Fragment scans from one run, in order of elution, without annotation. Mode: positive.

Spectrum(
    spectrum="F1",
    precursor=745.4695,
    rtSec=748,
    data=[(111.1179,13),(148.9974,48),(184.0720,100),(491.2613,58),(492.2659,31),(495.2872,34),(550.5193,21),(575.5092,22),(599.5168,13),(621.4958,26)]
)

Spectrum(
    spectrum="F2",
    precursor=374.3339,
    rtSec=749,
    data=[(95.0851,68),(105.0720,46),(109.0980,74),(112.0726,100),(135.1160,66),(152.1053,55),(165.1607,41),(249.9785,44),(250.2464,47)]
)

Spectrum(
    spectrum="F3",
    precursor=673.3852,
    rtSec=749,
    data=[(288.0416,4),(308.2948,100),(309.2565,6),(309.2988,16),(334.0798,13),(335.0871,6),(336.0864,5),(641.3771,7),(642.3747,5),(671.4977,5)]
)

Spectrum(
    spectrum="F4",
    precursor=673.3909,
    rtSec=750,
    data=[(308.2487,11),(308.2937,100),(309.2558,15),(309.2980,18),(334.0847,11),(336.0843,12),(355.2606,19),(641.3741,13),(643.3674,11),(671.4694,12)]
)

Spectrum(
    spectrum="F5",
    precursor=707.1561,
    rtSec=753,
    data=[(134.9784,98),(184.0726,95),(223.0621,62),(356.0690,54),(495.2646,69),(551.3309,56),(575.4985,79),(593.4509,83),(596.4685,52),(597.4814,100)]
)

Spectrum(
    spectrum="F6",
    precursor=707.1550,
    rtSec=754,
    data=[(134.9811,33),(223.0629,44),(225.0600,36),(299.0578,52),(355.0697,44),(356.0721,36),(357.0662,100),(359.0276,68),(361.0283,43),(595.4750,35)]
)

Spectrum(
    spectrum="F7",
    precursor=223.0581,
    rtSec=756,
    data=[(114.9481,25),(132.9588,27),(137.9624,15),(140.9562,16),(177.9633,14),(191.0020,58),(192.0020,16),(207.0291,17),(209.0100,100),(210.0095,25)]
)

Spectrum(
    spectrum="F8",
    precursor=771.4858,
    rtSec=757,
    data=[(184.0728,100),(277.1767,13),(277.2221,14),(309.2403,14),(311.2510,13),(313.2735,25),(493.2729,82),(494.2766,38),(519.2891,66),(520.3008,15)]
)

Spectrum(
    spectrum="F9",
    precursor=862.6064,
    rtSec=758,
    data=[(252.2661,12),(256.2627,5),(264.2669,100),(265.2712,16),(282.2773,19),(502.4943,9),(503.4940,4),(520.5085,31),(521.5151,13),(844.6183,5)]
)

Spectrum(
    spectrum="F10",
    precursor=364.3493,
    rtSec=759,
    data=[(83.0794,20),(98.0420,20),(109.0986,25),(139.0736,19),(154.1199,25),(156.1395,20),(168.1407,19),(196.1713,20),(240.2682,25),(308.2911,100)]
)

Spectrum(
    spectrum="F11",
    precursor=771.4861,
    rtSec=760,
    data=[(184.0714,6),(309.2409,11),(335.2559,4),(471.2932,4),(491.2585,10),(493.2763,100),(494.2808,29),(519.2917,45),(520.2968,13),(521.3033,6)]
)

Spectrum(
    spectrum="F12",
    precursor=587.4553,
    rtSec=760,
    data=[(95.0840,78),(107.0840,89),(135.1143,87),(147.1151,81),(149.1324,74),(261.2217,83),(309.2408,100),(335.2567,86),(558.0181,84),(569.4589,82)]
)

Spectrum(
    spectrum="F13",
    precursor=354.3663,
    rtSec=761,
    data=[(109.0642,6),(164.1133,7),(209.0779,6),(229.1567,5),(284.2943,100),(285.2984,19),(312.3213,5)]
)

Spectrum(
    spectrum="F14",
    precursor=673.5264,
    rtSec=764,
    data=[(145.1010,11),(227.1434,10),(245.1530,19),(309.2572,55),(310.2596,13),(337.2523,35),(338.2549,9),(355.2627,100),(356.2659,29),(357.2762,7)]
)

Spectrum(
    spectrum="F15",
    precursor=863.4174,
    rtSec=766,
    data=[(241.0622,5),(249.1421,5),(502.5000,6),(540.5541,5),(695.5199,100),(696.5278,28),(697.5294,14),(698.5154,4),(743.4294,5)]
)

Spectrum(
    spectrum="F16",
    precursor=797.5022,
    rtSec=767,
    data=[(149.1307,3),(184.0716,29),(189.0969,4),(336.2607,5),(498.3189,5),(519.2909,100),(520.2978,23),(521.2999,6),(539.5149,4),(795.5148,4)]
)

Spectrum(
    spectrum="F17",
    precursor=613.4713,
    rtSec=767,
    data=[(121.0994,38),(147.1151,39),(173.1315,39),(175.1465,58),(243.2101,37),(261.2196,97),(335.2588,100),(336.2630,58),(521.4410,37),(595.4674,61)]
)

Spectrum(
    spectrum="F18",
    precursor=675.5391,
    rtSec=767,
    data=[(147.1165,13),(149.1335,11),(215.1768,23),(245.1547,28),(309.2564,75),(310.2646,13),(337.2519,46),(355.2617,100),(356.2658,38),(357.2785,45)]
)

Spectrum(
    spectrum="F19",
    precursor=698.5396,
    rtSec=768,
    data=[(250.2508,13),(256.2647,5),(262.2527,100),(263.2543,19),(280.2647,13),(500.4766,5),(518.4896,11),(573.4799,8),(695.5244,8),(696.5337,10)]
)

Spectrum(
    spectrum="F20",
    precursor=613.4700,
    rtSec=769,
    data=[(109.0984,35),(121.0991,33),(147.1157,38),(161.1315,33),(173.1319,33),(259.2049,43),(261.2210,71),(335.2570,100),(337.2719,50),(595.4753,42)]
)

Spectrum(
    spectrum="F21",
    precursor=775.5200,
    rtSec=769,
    data=[(133.0990,9),(135.1165,10),(147.1151,8),(149.1318,10),(259.2065,8),(261.2216,30),(335.2583,100),(336.2606,22),(337.2688,12),(613.4856,18)]
)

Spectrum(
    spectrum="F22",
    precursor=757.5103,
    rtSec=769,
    data=[(107.0854,6),(121.0995,10),(133.0981,6),(184.0726,100),(185.0754,9),(261.2229,10),(315.2308,6),(335.2564,19),(443.2737,7),(479.2944,6)]
)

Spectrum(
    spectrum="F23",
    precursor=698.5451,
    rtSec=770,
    data=[(245.2249,6),(250.2565,6),(262.2532,100),(263.2543,22),(280.2622,15),(281.2626,5),(518.4865,8),(519.4927,5),(573.4838,11),(680.5541,5)]
)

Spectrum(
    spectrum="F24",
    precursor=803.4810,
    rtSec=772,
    data=[(121.1010,9),(184.0701,39),(335.1506,9),(335.2578,13),(497.3036,11),(520.2950,18),(521.2944,27),(799.5167,34),(800.5287,100),(801.5294,26)]
)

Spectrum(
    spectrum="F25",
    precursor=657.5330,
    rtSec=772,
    data=[(147.1153,13),(149.1288,8),(161.1313,8),(201.1642,14),(247.2423,13),(249.1823,11),(261.1851,13),(265.2492,10),(357.2774,100),(358.2834,29)]
)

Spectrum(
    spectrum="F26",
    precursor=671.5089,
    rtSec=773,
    data=[(245.1486,15),(245.2267,14),(280.2608,19),(299.2593,32),(309.2559,72),(310.2596,21),(310.3118,46),(337.2500,55),(355.2617,100),(356.2663,20)]
)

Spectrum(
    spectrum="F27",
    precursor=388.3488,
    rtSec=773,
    data=[(107.0714,31),(120.0792,6),(122.0957,100),(123.0943,8)]
)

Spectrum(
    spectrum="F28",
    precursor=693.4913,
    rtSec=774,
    data=[(121.0993,26),(187.1085,30),(284.2940,29),(321.2355,100),(322.2329,26),(357.2805,24),(395.2535,51),(435.2689,23),(552.5428,27),(691.5248,29)]
)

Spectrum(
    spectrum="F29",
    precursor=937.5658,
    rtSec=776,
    data=[(497.2997,13),(519.2900,20),(659.3650,100),(660.3594,42),(681.3457,36),(771.4597,15),(775.5453,27),(797.5049,26),(797.5368,28),(798.5163,25)]
)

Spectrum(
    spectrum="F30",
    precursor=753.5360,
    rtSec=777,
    data=[(161.1288,10),(239.2378,9),(243.2126,11),(261.2210,28),(262.2209,12),(313.2710,100),(314.2752,16),(315.2873,6),(335.2238,9),(335.2567,43)]
)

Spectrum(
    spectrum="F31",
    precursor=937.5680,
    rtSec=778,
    data=[(313.2740,11),(335.2611,12),(347.0944,10),(659.3597,60),(660.3626,17),(681.3499,100),(682.3497,39),(683.3437,10),(775.5273,19)]
)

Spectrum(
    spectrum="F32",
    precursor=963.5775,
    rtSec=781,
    data=[(163.1504,50),(522.3179,41),(683.3218,94),(683.3751,100),(684.3773,72),(797.5323,49)]
)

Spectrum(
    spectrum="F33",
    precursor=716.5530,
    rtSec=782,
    data=[(247.2377,5),(252.2679,26),(264.2669,100),(265.2696,10),(266.2706,6),(282.2746,10),(518.4923,12),(536.5041,7),(573.4876,7),(603.4548,7)]
)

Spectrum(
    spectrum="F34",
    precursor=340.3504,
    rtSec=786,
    data=[(95.0839,16),(97.0996,10),(112.0809,9),(114.0898,15),(121.1027,14),(135.1189,22),(149.1262,12),(256.2666,12),(304.3122,8),(340.3547,100)]
)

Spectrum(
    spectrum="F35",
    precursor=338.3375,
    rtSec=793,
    data=[(88.0760,38),(95.0841,38),(97.1024,41),(109.0999,100),(114.0967,36),(121.1032,31),(135.1148,43),(149.1287,80),(163.1421,34),(338.3395,49)]
)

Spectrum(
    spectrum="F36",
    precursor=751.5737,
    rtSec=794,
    data=[(175.1499,7),(189.1610,8),(195.1379,8),(215.1801,12),(221.1501,12),(339.2682,10),(357.2785,100),(358.2829,36),(359.2894,8),(648.4128,6)]
)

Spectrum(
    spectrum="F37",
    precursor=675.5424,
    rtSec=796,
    data=[(149.1310,8),(215.1788,7),(221.1528,7),(247.1668,10),(261.1837,9),(265.2512,10),(275.1985,7),(339.2669,14),(357.2770,100),(358.2828,21)]
)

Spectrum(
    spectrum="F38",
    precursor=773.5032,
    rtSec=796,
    data=[(184.0703,71),(277.1682,17),(313.2686,24),(397.2711,43),(406.1952,17),(415.1634,17),(495.2922,100),(496.2980,21),(519.2870,67),(665.5338,17)]
)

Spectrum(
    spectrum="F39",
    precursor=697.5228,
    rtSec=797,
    data=[(123.1165,12),(135.1151,19),(147.1141,15),(261.2183,27),(323.2557,100),(324.2603,26),(397.2718,28),(414.3058,23),(573.4866,45),(574.4868,15)]
)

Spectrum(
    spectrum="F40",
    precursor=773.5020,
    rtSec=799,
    data=[(184.0702,39),(243.0900,18),(335.2583,18),(357.2785,20),(493.2769,73),(494.2768,42),(495.2913,100),(496.2952,30),(519.2928,71),(521.3043,55)]
)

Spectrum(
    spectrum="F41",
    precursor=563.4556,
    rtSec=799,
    data=[(107.0841,18),(123.1173,19),(135.1160,23),(147.1185,19),(149.1318,21),(215.1803,60),(233.1889,54),(307.2264,62),(313.2734,100),(334.2434,32)]
)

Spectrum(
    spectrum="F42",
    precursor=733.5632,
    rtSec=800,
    data=[(135.1134,12),(149.1315,14),(163.1458,12),(195.1385,15),(249.1846,11),(263.1991,10),(357.2774,100),(358.2827,28),(359.2919,46),(360.3003,11)]
)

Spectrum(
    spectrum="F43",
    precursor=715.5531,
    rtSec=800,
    data=[(135.1144,13),(149.1303,11),(163.1479,15),(195.1381,14),(209.1510,9),(249.1854,9),(357.2784,100),(358.2806,29),(359.2911,52),(360.2987,11)]
)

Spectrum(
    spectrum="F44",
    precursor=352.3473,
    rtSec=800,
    data=[(142.1206,100),(156.1354,75),(270.2815,77)]
)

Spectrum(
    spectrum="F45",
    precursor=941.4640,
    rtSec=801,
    data=[(415.2755,8),(772.5491,4),(773.5662,100),(774.5702,57),(775.5140,3),(775.5623,15),(877.4752,5),(895.4724,8),(896.5150,4)]
)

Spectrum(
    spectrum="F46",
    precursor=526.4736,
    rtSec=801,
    data=[(219.2105,3),(224.2376,36),(225.2331,8),(236.2372,100),(237.1074,4),(237.2397,21),(238.2386,4),(254.2473,13),(255.2556,4),(264.2707,4)]
)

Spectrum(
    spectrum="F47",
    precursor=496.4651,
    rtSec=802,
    data=[(123.0423,5),(162.9035,5),(224.2370,15),(236.2371,100),(237.2403,15),(252.0900,4),(254.2526,6),(255.2448,7),(264.2622,8),(280.1557,6)]
)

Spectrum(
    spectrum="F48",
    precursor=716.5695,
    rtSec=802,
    data=[(135.1156,13),(149.1319,13),(163.1478,15),(323.2734,40),(341.2852,46),(342.2845,16),(357.2784,22),(359.2934,19),(416.3136,100),(417.3178,37)]
)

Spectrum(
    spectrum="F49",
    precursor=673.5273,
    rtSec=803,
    data=[(141.1241,16),(149.1308,13),(215.1797,17),(253.2535,26),(281.2477,18),(299.2579,69),(300.2579,17),(339.2651,13),(357.2799,100),(358.2809,23)]
)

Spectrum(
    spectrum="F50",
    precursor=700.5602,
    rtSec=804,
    data=[(95.0860,5),(119.0839,5),(252.2667,9),(264.2684,100),(265.2692,21),(282.2770,17),(502.4965,6),(520.5020,5),(573.4854,15),(697.5339,6)]
)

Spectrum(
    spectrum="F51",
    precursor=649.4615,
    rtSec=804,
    data=[(119.0830,5),(149.1320,8),(211.0327,6),(230.1913,5),(334.2412,8),(421.2634,24),(447.2818,6),(562.4410,12),(563.4499,7),(649.4690,100)]
)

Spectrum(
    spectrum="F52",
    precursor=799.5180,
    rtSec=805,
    data=[(161.1373,15),(184.0712,36),(293.1776,16),(519.2924,81),(520.2963,16),(521.3060,100),(522.3164,30),(631.4844,15),(689.4982,15),(797.4930,15)]
)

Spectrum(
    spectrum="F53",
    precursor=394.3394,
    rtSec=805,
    data=[(134.0940,100),(155.0857,16),(184.0722,20),(184.9895,16),(204.1475,16),(223.0961,17),(322.2537,59),(323.2647,37),(324.2576,17)]
)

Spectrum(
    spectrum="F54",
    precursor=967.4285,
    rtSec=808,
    data=[(179.1047,4),(193.0054,4),(230.1235,4),(519.2990,5),(521.2958,6),(799.5328,100),(800.5324,45),(801.5393,13),(802.5153,5)]
)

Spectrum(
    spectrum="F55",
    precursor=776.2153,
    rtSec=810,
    data=[(223.0642,47),(281.0514,26),(285.0077,33),(299.0614,100),(335.2541,22),(355.0727,68),(356.0710,33),(359.0279,56),(371.1022,43),(429.0925,33)]
)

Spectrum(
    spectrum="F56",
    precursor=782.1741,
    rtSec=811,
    data=[(184.0725,100),(185.0751,6),(299.0613,7),(301.0610,5),(355.0694,10),(356.0715,6),(357.0669,12),(358.0666,5),(360.0268,5),(361.0257,7)]
)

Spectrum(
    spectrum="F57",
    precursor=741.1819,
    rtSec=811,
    data=[(149.0432,21),(167.0549,36),(225.0421,30),(239.0941,30),(281.0508,24),(299.0607,100),(300.0619,28),(359.0278,58),(360.0282,19),(415.0370,24)]
)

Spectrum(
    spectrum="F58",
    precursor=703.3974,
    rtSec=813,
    data=[(228.1541,13),(483.2275,12),(497.2746,19),(574.4905,13),(575.4971,17),(593.4561,14),(645.3668,26),(646.3709,16),(671.3815,100),(672.3853,56)]
)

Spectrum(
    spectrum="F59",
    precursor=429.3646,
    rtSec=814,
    data=[(149.0960,17),(163.1108,22),(165.0897,100),(166.0932,10),(175.1083,7),(177.0899,29),(187.1107,9),(191.1054,26),(205.1209,30),(219.1366,14)]
)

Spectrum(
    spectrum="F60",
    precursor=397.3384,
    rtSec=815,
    data=[(97.0637,61),(109.0637,100),(109.0999,11),(121.1018,14),(123.0764,15),(133.0979,17),(135.1152,15),(185.1315,10),(395.3470,9),(397.3421,19)]
)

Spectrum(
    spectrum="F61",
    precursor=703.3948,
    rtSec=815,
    data=[(228.1473,11),(497.2849,10),(645.3715,20),(647.3622,6),(671.3072,5),(671.3862,100),(672.3905,44),(673.3935,11),(689.4044,11),(701.4273,10)]
)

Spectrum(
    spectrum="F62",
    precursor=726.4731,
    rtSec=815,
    data=[(495.2566,20),(496.2730,18),(569.2930,15),(599.4910,13),(625.3633,26),(626.3742,14),(681.4232,25),(685.4374,100),(686.4399,50),(687.4392,19)]
)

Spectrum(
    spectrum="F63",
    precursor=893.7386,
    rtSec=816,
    data=[(163.1140,7),(165.0887,24),(166.0915,3),(191.1068,3),(205.1237,6),(220.1409,3),(275.1986,3),(429.3717,100),(430.3751,30),(431.3845,4)]
)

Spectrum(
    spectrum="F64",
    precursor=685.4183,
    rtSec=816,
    data=[(123.1134,28),(169.0233,43),(313.2681,26),(513.2448,26),(514.2433,31),(571.4628,32),(573.4821,63),(575.5012,100),(576.5117,42),(683.5191,26)]
)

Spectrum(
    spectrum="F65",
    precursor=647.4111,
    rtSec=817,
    data=[(367.1106,22),(379.2945,20),(423.1723,74),(424.1674,21),(479.2330,100),(480.2372,27),(535.2991,86),(536.2984,34),(591.3587,60),(592.3638,25)]
)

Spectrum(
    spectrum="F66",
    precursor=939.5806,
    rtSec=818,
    data=[(213.1248,29),(231.0238,28),(659.3580,76),(683.3584,100),(684.3498,44),(684.3893,29)]
)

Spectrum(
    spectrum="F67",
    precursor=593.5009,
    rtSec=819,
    data=[(95.0844,12),(109.1012,17),(239.2378,14),(245.2246,14),(263.2386,20),(310.3074,14),(313.2728,100),(314.2726,18),(337.2734,70),(575.5029,20)]
)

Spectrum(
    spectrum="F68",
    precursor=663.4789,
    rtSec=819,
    data=[(383.1423,14),(439.2042,34),(440.2044,16),(495.2636,100),(496.2712,26),(535.2990,10),(551.3281,48),(552.3310,16),(576.4625,9),(607.3858,15)]
)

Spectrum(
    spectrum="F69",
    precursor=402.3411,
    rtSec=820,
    data=[(136.0499,49),(137.0590,93),(138.0658,36),(149.0587,7),(150.0648,8),(163.0752,15),(177.0901,100),(178.0976,15),(191.1058,8),(400.3515,6)]
)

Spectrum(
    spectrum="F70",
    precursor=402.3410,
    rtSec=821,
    data=[(109.0639,5),(136.0505,28),(137.0583,100),(138.0654,33),(150.0650,12),(163.0757,8),(177.0899,78),(178.0972,6),(191.1058,14),(402.3454,33)]
)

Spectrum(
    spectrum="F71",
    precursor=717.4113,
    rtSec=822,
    data=[(402.2863,14),(497.2811,25),(498.2792,13),(669.4037,100),(670.4099,60),(671.4077,14),(687.4127,9),(702.4039,97),(703.4045,45),(704.4121,9)]
)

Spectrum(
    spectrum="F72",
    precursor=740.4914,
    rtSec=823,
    data=[(479.2274,20),(509.2443,15),(535.2947,51),(536.3013,17),(565.3064,12),(591.3588,60),(592.3622,31),(647.4213,100),(648.4250,57),(695.4474,15)]
)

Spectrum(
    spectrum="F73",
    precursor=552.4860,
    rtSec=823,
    data=[(113.0530,5),(121.0999,6),(219.2137,6),(233.2332,5),(245.2272,4),(250.2523,12),(262.2541,100),(263.2569,21),(280.2634,15),(550.6328,10)]
)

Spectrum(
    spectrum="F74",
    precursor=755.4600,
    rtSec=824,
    data=[(527.2562,67),(528.2642,16),(583.3164,100),(584.3176,27),(591.3589,22),(639.3806,65),(640.3824,24),(647.4237,19),(695.4468,53),(696.4446,33)]
)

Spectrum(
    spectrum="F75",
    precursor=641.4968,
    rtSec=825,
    data=[(106.0484,20),(145.0591,38),(163.0703,13),(237.2208,100),(238.2222,15),(266.2483,51),(294.2427,51),(312.2545,15),(381.2741,21),(399.2820,13)]
)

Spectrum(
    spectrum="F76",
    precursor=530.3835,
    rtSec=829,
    data=[(164.0795,29),(165.0902,100),(166.0899,17),(238.2526,25),(256.2619,33),(265.1071,26),(430.3803,49),(431.3858,16),(510.4911,18),(511.4823,14)]
)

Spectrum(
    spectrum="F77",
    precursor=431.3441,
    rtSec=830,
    data=[(137.0593,20),(151.0736,41),(165.0888,100),(166.0947,19),(167.0694,65),(177.0905,31),(189.0908,21),(191.1070,30),(205.1228,18),(207.1008,25)]
)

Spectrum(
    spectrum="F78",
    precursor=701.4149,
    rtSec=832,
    data=[(117.0955,19),(135.1133,34),(159.1175,24),(261.2124,20),(271.1641,20),(313.2686,41),(573.4810,100),(574.4889,57),(575.4941,35),(671.3832,31)]
)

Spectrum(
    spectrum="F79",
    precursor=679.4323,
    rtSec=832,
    data=[(437.1923,23),(493.2451,55),(494.2538,18),(495.2623,37),(549.3116,100),(550.3170,40),(605.3735,85),(606.3770,34),(661.4377,49),(662.4376,26)]
)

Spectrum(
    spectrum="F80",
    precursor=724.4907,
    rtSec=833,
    data=[(493.2449,41),(495.2638,46),(549.3085,77),(551.3276,68),(605.3756,100),(606.3796,54),(607.3914,43),(661.4355,68),(662.4413,36),(685.4369,67)]
)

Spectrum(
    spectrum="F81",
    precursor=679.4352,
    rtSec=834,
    data=[(493.2492,59),(494.2511,17),(495.2664,22),(511.2606,19),(549.3115,100),(550.3167,36),(605.3734,82),(606.3776,29),(661.4368,36),(662.4395,21)]
)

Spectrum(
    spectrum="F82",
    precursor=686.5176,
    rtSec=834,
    data=[(133.0997,38),(309.2571,100),(337.2492,62),(355.2636,97),(430.2959,28),(573.4956,63),(574.4963,38),(575.4978,79),(683.5219,31),(684.5519,28)]
)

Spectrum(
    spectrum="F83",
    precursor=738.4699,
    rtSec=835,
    data=[(439.1968,26),(495.2670,29),(511.2579,100),(512.2645,25),(567.3201,100),(568.3239,40),(623.3871,96),(624.3872,45),(679.4468,66),(680.4520,46)]
)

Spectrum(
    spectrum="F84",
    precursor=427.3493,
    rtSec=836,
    data=[(137.0914,9),(149.0938,13),(163.1081,11),(164.0823,12),(165.0887,100),(177.0869,17),(189.0870,10),(191.1081,11),(205.1225,15),(233.1512,10)]
)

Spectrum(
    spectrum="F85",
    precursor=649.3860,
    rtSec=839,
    data=[(331.1070,23),(363.1701,43),(387.1684,67),(388.1705,30),(481.2058,18),(495.2643,18),(537.2770,100),(538.2769,34),(593.3410,45),(647.4254,28)]
)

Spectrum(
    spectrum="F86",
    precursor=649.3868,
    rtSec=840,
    data=[(307.1104,20),(331.1088,39),(363.1711,39),(387.1710,93),(388.1778,27),(481.2202,27),(495.2642,21),(537.2751,100),(538.2776,29),(593.3386,34)]
)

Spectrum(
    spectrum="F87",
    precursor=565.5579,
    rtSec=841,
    data=[(281.2908,10),(282.2798,81),(283.2779,17),(299.3057,11),(309.3253,22),(310.2735,7),(310.3094,100),(311.3136,18),(327.3036,8),(327.3350,15)]
)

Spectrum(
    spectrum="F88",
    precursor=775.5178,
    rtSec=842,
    data=[(145.0489,7),(243.0844,9),(313.2739,19),(336.2682,7),(475.3293,6),(497.3078,100),(498.3117,21),(499.3244,6),(519.2915,93),(520.2925,11)]
)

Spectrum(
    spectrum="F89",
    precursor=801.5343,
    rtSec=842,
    data=[(137.0536,9),(263.2401,10),(337.2654,11),(481.3212,7),(501.2245,8),(521.2539,10),(521.3092,100),(522.3113,34),(523.2986,8),(689.5074,7)]
)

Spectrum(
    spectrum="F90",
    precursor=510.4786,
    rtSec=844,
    data=[(208.2075,23),(236.2361,100),(237.2410,12),(252.2688,10),(254.2434,19),(256.2567,12),(264.2677,32),(265.2743,11),(282.2785,14),(283.2578,12)]
)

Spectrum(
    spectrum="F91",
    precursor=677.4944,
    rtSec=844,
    data=[(128.0302,18),(348.2499,15),(417.2715,25),(435.2816,100),(436.2928,18),(549.3138,30),(590.4702,79),(591.4803,37),(605.3735,23),(659.4936,21)]
)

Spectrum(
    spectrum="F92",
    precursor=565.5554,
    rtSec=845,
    data=[(281.2958,17),(282.2789,89),(283.2800,20),(299.3042,20),(300.3086,5),(309.3265,13),(310.3088,100),(311.3109,18),(327.3340,14),(328.3411,5)]
)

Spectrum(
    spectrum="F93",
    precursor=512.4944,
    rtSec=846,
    data=[(242.2472,65),(243.2523,11),(252.2659,68),(256.2641,15),(270.2783,100),(271.2828,28),(288.2864,15),(476.4934,11),(494.4919,59),(495.4988,25)]
)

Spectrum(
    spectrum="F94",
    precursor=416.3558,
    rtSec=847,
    data=[(122.0713,4),(123.0823,5),(137.0581,3),(150.0672,23),(151.0738,100),(152.0807,14),(164.0835,4),(165.0887,3),(177.0902,6),(191.1066,24)]
)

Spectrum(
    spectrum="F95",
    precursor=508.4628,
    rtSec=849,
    data=[(123.0388,7),(151.0762,8),(224.2393,19),(236.1963,7),(236.2363,100),(237.2361,21),(252.2658,14),(254.2457,34),(270.2857,8),(494.4921,12)]
)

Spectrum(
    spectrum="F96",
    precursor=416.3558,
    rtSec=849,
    data=[(122.0711,3),(123.0785,3),(150.0663,20),(151.0743,100),(152.0792,14),(164.0827,4),(177.0903,5),(191.1059,23),(192.1094,4),(205.1208,3)]
)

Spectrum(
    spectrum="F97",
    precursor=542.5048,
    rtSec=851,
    data=[(240.2652,21),(252.2683,72),(253.2718,15),(256.2652,9),(270.2794,100),(271.2833,12),(272.2578,20),(506.4861,10),(524.5057,83),(525.5078,31)]
)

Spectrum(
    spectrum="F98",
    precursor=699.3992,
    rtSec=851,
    data=[(147.1200,33),(183.0371,26),(313.2665,33),(414.3036,41),(415.3100,59),(573.4832,100),(574.4624,38),(574.4926,40),(575.4979,41),(592.3513,30)]
)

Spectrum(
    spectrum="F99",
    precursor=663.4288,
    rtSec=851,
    data=[(383.1421,13),(384.1487,5),(439.2043,30),(440.2053,12),(495.2639,100),(496.2702,43),(551.3264,55),(552.3264,21),(607.3879,19),(608.3892,8)]
)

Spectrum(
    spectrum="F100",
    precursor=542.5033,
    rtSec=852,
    data=[(240.2707,17),(252.2693,95),(253.2754,13),(270.2791,100),(271.2820,21),(272.2576,17),(311.2916,8),(506.4894,15),(524.5046,73),(525.5050,28)]
)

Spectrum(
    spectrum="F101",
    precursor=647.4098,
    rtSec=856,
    data=[(135.0821,7),(423.1747,15),(479.2318,60),(480.2334,8),(535.2964,100),(536.2939,33),(537.2819,14),(591.3576,71),(592.3621,31),(593.3533,7)]
)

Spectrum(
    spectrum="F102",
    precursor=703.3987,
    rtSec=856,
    data=[(483.2218,14),(574.5079,13),(575.5032,12),(576.5085,11),(645.3716,16),(646.3604,18),(671.3836,100),(672.3862,73),(701.4239,42),(703.4073,47)]
)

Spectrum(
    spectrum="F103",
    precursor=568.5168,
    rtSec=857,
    data=[(252.2681,16),(264.2671,57),(282.2790,78),(283.2592,7),(283.2899,11),(299.3027,8),(309.3215,11),(310.3105,100),(311.3123,23),(327.3327,8)]
)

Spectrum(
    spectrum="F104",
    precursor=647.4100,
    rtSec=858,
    data=[(367.1040,5),(423.1778,12),(424.1740,6),(479.2334,47),(480.2357,18),(535.2969,100),(536.3049,38),(591.3596,80),(592.3627,30),(593.3618,6)]
)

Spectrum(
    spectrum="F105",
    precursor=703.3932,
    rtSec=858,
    data=[(483.2238,13),(645.3712,11),(646.3713,14),(671.3851,100),(672.3903,37),(673.3925,9),(685.3933,13),(686.3978,7),(701.4379,27),(703.4036,20)]
)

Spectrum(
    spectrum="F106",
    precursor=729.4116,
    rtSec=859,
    data=[(313.2761,26),(535.2912,39),(591.3617,32),(592.3687,30),(621.4935,23),(647.4187,100),(648.4249,72),(683.4204,25),(685.4353,87),(686.4380,72)]
)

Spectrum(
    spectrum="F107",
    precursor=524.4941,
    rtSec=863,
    data=[(82.0523,3),(179.0999,3),(252.2667,7),(253.2734,4),(264.2669,100),(265.2699,16),(266.2712,4),(282.2817,15),(283.2787,7),(358.1361,2)]
)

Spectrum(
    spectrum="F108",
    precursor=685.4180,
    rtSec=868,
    data=[(109.1029,37),(169.0256,23),(261.2243,23),(263.2351,47),(313.2711,49),(573.4892,100),(574.4861,42),(575.5015,50),(576.5013,28),(669.4949,35)]
)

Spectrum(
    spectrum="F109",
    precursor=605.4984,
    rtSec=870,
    data=[(109.0971,10),(133.0974,9),(183.0923,12),(321.2426,18),(323.2529,100),(324.1891,15),(324.2603,34),(603.4258,8)]
)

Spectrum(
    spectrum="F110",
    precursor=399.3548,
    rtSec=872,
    data=[(95.0823,10),(97.0613,51),(109.0632,100),(123.0793,9),(133.1019,8),(149.1341,8),(161.1330,7),(187.1482,7),(227.1850,7),(381.3472,8)]
)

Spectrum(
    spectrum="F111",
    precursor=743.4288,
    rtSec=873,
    data=[(175.0913,30),(251.1248,42),(573.4866,76),(575.5099,37),(648.4314,34),(702.4193,88),(703.3957,40),(741.4113,36),(741.4598,100),(741.5519,45)]
)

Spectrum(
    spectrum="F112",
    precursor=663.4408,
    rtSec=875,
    data=[(383.1407,12),(439.2002,44),(440.2039,15),(495.2663,100),(496.2683,33),(497.2633,6),(551.3289,64),(552.3304,22),(607.3918,30),(663.4495,9)]
)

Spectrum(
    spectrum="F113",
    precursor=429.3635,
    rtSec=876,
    data=[(149.0956,10),(163.1094,10),(164.0817,12),(165.0900,100),(166.0930,10),(175.1143,7),(177.0899,12),(191.1055,19),(205.1215,20),(219.1377,11)]
)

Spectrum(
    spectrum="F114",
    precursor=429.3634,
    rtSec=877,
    data=[(137.0950,6),(149.0951,8),(163.1112,11),(164.0826,17),(165.0901,100),(166.0943,10),(177.0903,14),(191.1058,12),(205.1224,20),(219.1367,6)]
)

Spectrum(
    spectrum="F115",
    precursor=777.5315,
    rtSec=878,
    data=[(123.0398,23),(215.1511,19),(233.1756,22),(243.0894,19),(337.2763,23),(338.2976,17),(497.3093,66),(521.3044,100),(522.3111,24)]
)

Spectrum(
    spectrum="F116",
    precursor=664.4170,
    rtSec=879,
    data=[(295.2428,14),(383.1385,12),(405.3476,20),(439.2014,37),(495.2672,100),(496.2651,34),(551.3312,52),(552.3321,32),(607.3868,24),(608.3925,19)]
)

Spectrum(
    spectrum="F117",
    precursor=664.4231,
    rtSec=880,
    data=[(203.1772,37),(405.3513,52),(406.3547,25),(439.2002,36),(495.2664,100),(496.2693,32),(527.3876,23),(551.3309,56),(552.3336,28),(607.3925,30)]
)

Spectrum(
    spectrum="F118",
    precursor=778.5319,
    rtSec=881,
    data=[(184.0768,19),(211.0968,24),(313.2732,31),(495.3009,18),(497.3004,82),(498.3179,26),(499.3224,18),(521.2081,25),(521.3046,100),(522.3110,49)]
)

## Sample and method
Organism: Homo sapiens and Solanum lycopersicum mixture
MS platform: maXis
Run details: material: mixture of human serum (NIST SRM 1950), human fecal extracts and tomato seedling extract; serum percent: 0; extract: 70/30 methanol/water, SPE Oasis HLB
Dataset: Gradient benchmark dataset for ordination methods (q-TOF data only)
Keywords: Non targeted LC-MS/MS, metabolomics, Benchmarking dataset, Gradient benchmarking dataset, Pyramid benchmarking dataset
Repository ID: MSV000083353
